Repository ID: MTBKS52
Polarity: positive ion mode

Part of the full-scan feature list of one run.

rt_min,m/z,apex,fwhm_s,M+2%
4.17,130.018,6.1e0,5,-
4.17,117.936,5.0e0,4,-
4.18,102.015,6.1e0,4,-
4.18,139.030,5.1e0,4,-
4.19,158.007,1.4e1,9,-
4.19,112.958,8.0e0,2,-
4.19,102.095,8.1e0,5,-
4.19,535.176,6.1e0,4,-
4.21,115.963,7.7e0,3,-
4.22,139.999,6.1e0,3,-
4.24,112.020,9.2e0,11,-
4.24,100.510,9.1e0,5,-
4.24,110.021,1.1e1,3,-
4.26,114.974,1.1e1,6,-
4.27,143.047,2.0e0,8,-
4.28,182.986,8.1e0,4,-
4.30,112.013,1.2e1,4,-
4.30,155.985,4.1e0,5,-
4.31,345.559,3.0e0,3,-
4.32,593.160,5.1e0,8,-
4.32,143.047,2.0e0,8,-
4.33,115.970,1.2e1,6,-
4.33,102.015,5.6e0,9,-
4.34,100.506,5.1e0,4,-
4.34,101.014,3.0e0,4,-
4.35,101.512,4.1e0,2,-
4.35,110.017,1.6e1,7,-
4.35,401.164,6.4e0,4,-
4.36,114.971,9.8e0,4,-
4.36,126.963,3.0e0,3,-
4.38,186.959,3.6e1,8,-
4.38,518.233,1.7e1,4,-
4.42,819.209,2.5e1,2,-
4.42,664.090,2.0e1,4,-
4.42,801.204,1.4e1,6,-
4.44,158.007,2.0e1,3,-
4.44,102.096,5.1e0,4,-
4.45,111.986,1.6e1,5,-
4.45,302.204,5.1e0,3,-
4.46,171.996,8.1e0,6,-
4.46,111.520,7.8e0,6,-
4.47,117.939,7.1e0,3,-
4.47,151.038,2.0e0,3,-
4.48,111.991,1.5e1,5,-
4.48,117.961,4.1e0,4,-
4.48,493.133,3.0e0,3,-
4.52,241.894,5.1e0,5,-
4.52,804.501,2.0e0,4,-
4.52,112.019,1.4e1,15,-
4.52,112.962,1.3e1,8,-
4.52,169.980,8.8e0,8,-
4.52,129.958,3.0e0,7,-
4.53,165.981,2.0e0,4,-
4.54,171.994,1.2e1,11,-
4.54,102.101,5.1e0,3,-
4.57,509.260,3.0e0,5,-
4.57,757.214,3.0e1,3,-
4.57,158.006,1.5e1,4,-
4.57,758.241,1.4e1,3,-
4.58,115.968,1.6e1,8,-
4.58,100.510,1.0e1,7,-
4.58,401.151,4.1e0,6,-
4.60,102.016,7.1e0,8,-
4.60,140.002,6.1e0,4,-
4.60,482.241,4.1e0,3,-
4.60,160.968,3.0e0,4,-
4.61,111.526,6.1e0,5,-
4.62,610.182,4.3e0,3,-
4.63,347.182,3.0e1,2,-
4.63,223.995,2.0e0,4,-
4.64,559.184,8.1e0,3,-
4.65,593.162,3.6e1,2,-
4.65,538.240,2.9e1,3,-
4.65,110.019,1.1e1,14,-
4.65,130.009,1.1e1,10,-
4.65,137.987,9.1e0,3,-
4.65,467.124,2.0e0,4,-
4.66,520.202,3.7e1,4,-
4.66,111.982,1.5e1,5,-
4.66,111.522,4.1e0,3,-
4.67,758.213,3.2e1,5,-
4.68,184.988,6.3e0,4,-
4.68,102.032,4.1e0,4,-
4.68,100.515,7.1e0,4,-
4.68,117.972,3.0e0,4,-
4.68,939.234,2.0e0,4,-
4.70,186.963,3.0e1,12,-
4.70,102.095,9.1e0,6,-
4.70,142.995,3.0e0,3,-
4.71,595.168,2.3e1,2,-
4.71,115.965,1.2e1,4,-
4.72,448.113,1.7e1,6,-
4.72,735.896,6.1e0,5,-
4.72,142.973,4.1e0,4,-
4.73,584.233,5.1e0,4,-
4.73,241.897,4.1e0,5,-
4.73,821.229,4.1e0,3,-
4.74,112.021,1.6e1,5,-
4.74,540.227,2.0e0,4,-
4.74,831.234,9.1e0,4,-
4.74,371.179,3.0e0,4,-
4.74,774.823,2.0e0,5,-
4.76,143.002,3.0e0,5,-
4.77,139.026,6.1e0,4,-
4.78,111.526,8.1e0,5,-
4.79,297.086,5.1e0,5,-
4.79,186.959,3.6e1,5,-
4.79,141.961,3.6e1,4,-
4.79,102.036,6.1e0,5,-
4.79,100.010,5.1e0,5,-
4.79,488.118,3.0e0,2,-
4.81,111.987,1.3e1,9,-
4.81,117.966,7.1e0,6,-
4.82,207.069,1.3e1,2,-
4.82,115.969,1.1e1,12,-
4.82,594.292,3.0e0,4,-
4.83,117.931,5.1e0,5,-
4.85,855.149,3.6e1,5,-
4.85,454.033,2.0e0,4,-
4.85,114.970,1.1e1,11,-
4.85,398.067,6.1e0,5,-
4.86,815.172,1.2e1,3,-
4.86,143.966,7.5e0,12,-
4.87,793.214,2.9e1,4,-
4.87,809.167,1.7e1,3,-
4.88,1595.387,2.3e1,3,-
4.88,110.023,1.3e1,3,-
4.90,385.130,3.3e1,4,-
4.90,186.958,3.0e1,4,-
4.90,145.943,1.0e1,4,-
4.90,273.185,5.1e0,4,-
4.91,347.086,2.9e1,3,-
4.91,131.977,8.1e0,3,-
4.92,139.993,1.0e1,4,-
4.92,156.971,7.9e0,6,-
4.93,139.030,4.1e0,4,-
4.94,143.045,4.1e0,4,-
4.95,207.077,2.2e1,4,-
4.96,100.512,1.3e1,7,-
4.96,114.974,1.1e1,5,-
4.96,102.015,7.1e0,4,-
4.96,117.959,7.2e0,4,-
4.96,100.017,5.1e0,6,-
4.97,111.986,2.2e1,8,-
4.98,141.961,3.3e1,4,-
4.98,111.520,6.1e0,5,-
4.99,217.106,4.1e0,4,-
5.00,671.196,2.2e1,5,-
5.00,515.200,7.1e0,4,-
5.01,171.994,9.1e0,4,-
5.01,438.101,1.5e1,4,-
5.03,158.009,1.4e1,5,-
5.03,638.207,8.1e0,4,-
5.03,548.283,2.0e0,6,-
5.04,569.829,1.3e1,3,-
5.05,186.961,3.4e1,6,-
5.05,655.202,1.4e1,4,-
5.05,130.014,9.2e0,3,-
5.05,858.421,3.0e0,6,-
5.06,156.972,9.1e0,6,-
5.07,112.020,1.7e1,7,-
5.09,145.935,1.3e1,4,-
5.09,115.969,1.0e1,3,-
5.10,102.090,6.2e0,2,-
5.10,858.421,3.0e0,6,-
5.10,179.070,3.0e0,5,-
5.10,555.062,2.0e0,6,-
5.11,177.057,1.2e1,3,-
5.12,569.192,2.4e1,3,-
5.12,143.046,2.0e0,4,-
5.12,552.271,2.3e1,4,-
5.12,110.022,1.9e1,6,-
5.12,140.992,6.1e0,5,-
5.12,318.030,4.1e0,4,-
5.12,179.070,3.0e0,5,-
5.13,112.015,2.0e1,9,-
5.13,789.235,5.1e0,5,-
5.14,133.103,8.3e0,3,-
5.15,158.005,1.6e1,8,-
5.15,100.013,5.1e0,3,-
5.16,130.008,1.0e1,6,-
5.16,102.013,9.1e0,4,-
5.16,102.095,8.1e0,7,-
5.17,609.200,6.1e0,5,-
5.18,639.200,2.4e1,3,-
5.18,110.018,1.5e1,4,-
5.18,209.079,2.0e0,3,-
5.19,114.974,1.1e1,7,-
5.20,297.233,9.7e0,4,-
5.20,143.957,8.1e0,4,-
5.21,110.021,1.3e1,5,-
5.21,333.144,3.0e0,5,-
5.22,199.987,5.1e0,5,-
5.22,129.955,4.0e0,6,-
5.23,113.027,5.1e0,4,-
5.24,111.986,1.3e1,3,-
5.24,100.507,8.1e0,6,-
5.25,186.959,3.3e1,4,-
5.25,111.521,6.1e0,6,-
5.27,112.959,1.6e1,5,-
5.28,158.010,1.6e1,6,-
5.28,522.261,1.3e1,4,-
5.28,830.197,1.2e1,5,-
5.28,117.967,7.1e0,6,-
5.28,102.019,6.7e0,3,-
5.29,590.095,1.6e1,4,-
5.29,1007.245,1.2e1,4,-
5.29,401.163,1.2e1,3,-
5.29,633.080,2.5e1,3,-
5.29,525.127,2.1e1,3,-
5.29,354.094,1.9e1,3,-
5.30,955.266,3.4e1,3,-
5.30,757.220,3.3e1,5,-
5.30,1009.187,1.3e1,4,-
5.31,100.512,1.4e1,6,-
5.34,169.979,1.3e1,3,-
5.34,191.142,7.1e0,4,-
5.35,145.929,1.1e1,5,-
5.35,142.988,3.0e0,4,-
5.36,111.987,1.8e1,5,-
5.38,185.122,8.1e0,3,-
5.39,115.962,1.1e1,9,-
5.39,170.975,3.0e0,6,-
5.40,156.971,1.1e1,10,-
5.40,182.992,9.1e0,6,-
5.40,102.094,8.1e0,4,-
5.40,199.985,5.1e0,2,-
5.41,117.962,7.1e0,2,-
5.42,111.984,1.8e1,5,-
5.42,169.977,1.0e1,3,-
5.43,102.506,2.0e0,3,-
5.44,262.862,5.1e0,4,-
5.44,447.242,2.0e0,3,-
5.45,110.019,1.7e1,14,-
5.45,102.030,7.1e0,6,-
5.45,492.134,4.4e0,5,-
5.46,115.966,1.2e1,6,-
5.47,659.200,2.7e1,4,-
5.48,175.151,1.8e1,3,-
5.48,159.968,1.3e1,7,-
5.49,112.520,3.0e0,3,-
5.50,102.096,6.1e0,5,-
5.50,151.075,2.0e0,3,-
5.50,112.019,2.5e1,3,-
5.50,114.976,9.3e0,4,-
5.50,101.062,4.1e0,4,-
5.51,830.260,6.1e0,4,-
5.52,494.141,2.9e1,4,-
5.52,772.229,1.5e1,3,-
5.53,130.009,8.4e0,6,-
5.53,711.204,8.2e0,4,-
5.53,110.520,3.0e0,4,-
5.54,691.234,1.9e1,6,-
5.55,112.016,2.1e1,5,-
5.56,111.985,2.3e1,4,-
5.56,715.205,9.1e0,5,-
5.56,142.971,5.1e0,6,-
5.57,715.190,1.3e1,6,-
5.57,837.243,5.1e0,4,-
5.58,156.971,1.3e1,4,-
5.61,159.969,1.6e1,5,-
5.61,811.260,3.0e0,6,-
5.61,158.011,1.4e1,4,-
5.61,102.091,6.1e0,4,-
5.61,199.986,4.3e0,5,-
5.61,737.305,2.0e0,4,-
5.62,100.513,1.8e1,4,-
5.63,111.988,2.2e1,9,-
5.63,117.936,9.1e0,11,-
5.64,112.966,8.6e0,2,-
5.65,145.935,1.7e1,4,-
5.67,114.976,8.1e0,2,-
5.69,139.021,5.1e0,4,-
5.69,111.520,5.1e0,9,-
5.69,165.980,5.1e0,4,-
5.70,100.957,3.0e0,4,-
5.71,112.961,1.1e1,4,-
5.71,111.523,8.3e0,5,-
5.71,165.051,4.1e0,3,-
5.72,112.516,3.0e0,4,-
5.72,579.151,2.5e1,4,-
5.72,102.095,6.1e0,7,-
5.73,131.967,5.3e0,5,-
5.73,102.032,5.2e0,3,-
5.73,958.582,2.0e0,4,-
5.74,154.994,1.6e1,8,-
5.75,213.151,3.2e1,3,-
5.75,156.971,1.0e1,4,-
5.76,145.931,1.4e1,3,-
5.76,159.965,1.2e1,6,-
5.76,109.028,2.0e0,4,-
5.77,113.027,4.6e0,4,-
5.79,110.022,1.8e1,3,-
5.79,159.967,9.1e0,7,-
5.80,100.513,1.4e1,4,-
5.82,219.109,1.3e1,3,-
5.83,115.968,1.6e1,5,-
5.83,114.975,1.0e1,3,-
5.83,158.005,1.7e1,8,-
5.83,130.016,7.2e0,4,-
5.84,169.982,1.4e1,8,-
5.85,165.027,9.1e0,3,-
5.85,171.152,6.3e0,5,-
5.85,184.997,5.1e0,4,-
5.85,236.939,4.1e0,5,-
5.85,140.993,4.1e0,3,-
5.85,110.519,3.0e0,4,-
5.88,155.007,8.4e0,5,-
5.89,775.207,1.0e1,5,-
5.89,832.219,5.1e0,5,-
5.89,100.012,4.1e0,6,-
5.90,241.890,9.1e0,4,-
5.90,236.170,7.1e0,5,-
5.91,139.039,2.0e1,5,-
5.92,149.028,4.1e0,5,-
5.94,102.093,8.1e0,3,-
5.94,687.182,7.1e0,2,-
5.95,139.988,1.3e1,5,-
5.96,1461.833,3.1e1,5,-
5.97,110.020,2.0e1,15,-
5.97,100.509,1.2e1,7,-
5.99,145.930,1.6e1,3,-
6.00,211.134,1.9e1,5,-
6.02,700.196,2.4e1,4,-
6.04,130.013,1.0e1,6,-
6.05,112.520,5.1e0,3,-
6.05,660.208,7.1e0,5,-
6.06,112.019,3.0e1,10,-
6.06,158.007,1.9e1,4,-
6.06,112.957,1.3e1,3,-
6.06,102.091,5.1e0,5,-
6.07,115.965,1.6e1,6,-
6.08,110.018,1.6e1,4,-
6.10,145.937,1.2e1,6,-
6.10,112.526,4.1e0,5,-
6.11,126.962,8.1e0,9,-
6.11,149.960,1.0e1,3,-
6.11,111.521,8.1e0,4,-
6.12,690.216,2.4e1,4,-
6.12,130.010,6.1e0,5,-
6.13,169.977,1.5e1,3,-
6.15,1364.269,2.0e0,6,-
6.18,115.967,1.8e1,4,-
6.19,478.169,8.1e0,4,-
6.20,186.957,3.5e1,5,-
6.20,176.981,6.1e0,4,-
6.22,112.020,2.2e1,8,-
6.22,111.986,2.4e1,14,-
6.22,143.043,6.1e0,6,-
6.22,258.885,5.1e0,7,-
6.22,110.959,2.0e0,3,-
6.23,246.874,2.0e0,3,-
6.24,199.992,4.1e0,4,-
6.25,112.961,1.6e1,4,-
6.25,102.015,8.4e0,10,-
6.25,171.157,8.1e0,4,-
6.26,143.958,9.1e0,7,-
6.26,275.910,3.0e0,6,-
6.27,100.510,1.6e1,10,-
6.27,115.971,1.5e1,7,-
6.27,102.096,5.1e0,5,-
6.27,241.885,9.1e0,6,-
6.28,171.993,1.3e1,3,-
6.29,145.930,9.7e0,5,-
6.29,399.186,5.7e0,4,-
6.30,112.017,3.0e1,6,-
6.30,331.086,8.1e0,6,-
6.30,316.159,6.1e0,3,-
6.30,155.982,4.1e0,6,-
6.31,142.981,4.8e0,6,-
6.31,148.966,3.0e0,2,-
6.32,199.985,6.1e0,5,-
6.32,140.958,6.1e0,3,-
6.33,112.970,1.4e1,4,-
6.33,171.997,1.1e1,5,-
6.33,790.213,3.0e0,3,-
6.33,457.115,1.4e1,4,-
6.33,125.974,4.1e0,4,-
6.34,110.021,2.0e1,20,-
6.34,110.522,4.1e0,4,-
6.35,115.965,1.6e1,9,-
6.38,145.937,1.6e1,4,-
6.38,186.006,3.0e0,8,-
6.38,995.804,2.0e0,4,-
6.38,895.298,5.1e0,3,-
6.38,113.022,4.1e0,8,-
6.40,149.958,6.1e0,2,-
6.41,115.970,1.5e1,7,-
6.42,140.958,7.1e0,4,-
6.42,139.023,6.1e0,2,-
6.43,149.135,1.0e1,5,-
6.43,143.041,5.1e0,4,-
6.44,126.958,7.1e0,4,-
6.44,100.008,4.1e0,5,-
6.45,100.955,3.0e0,6,-
6.47,140.998,4.1e0,5,-
6.48,154.997,1.3e1,5,-
6.48,130.015,1.3e1,4,-
6.48,116.977,3.0e0,4,-
6.49,112.517,9.1e0,4,-
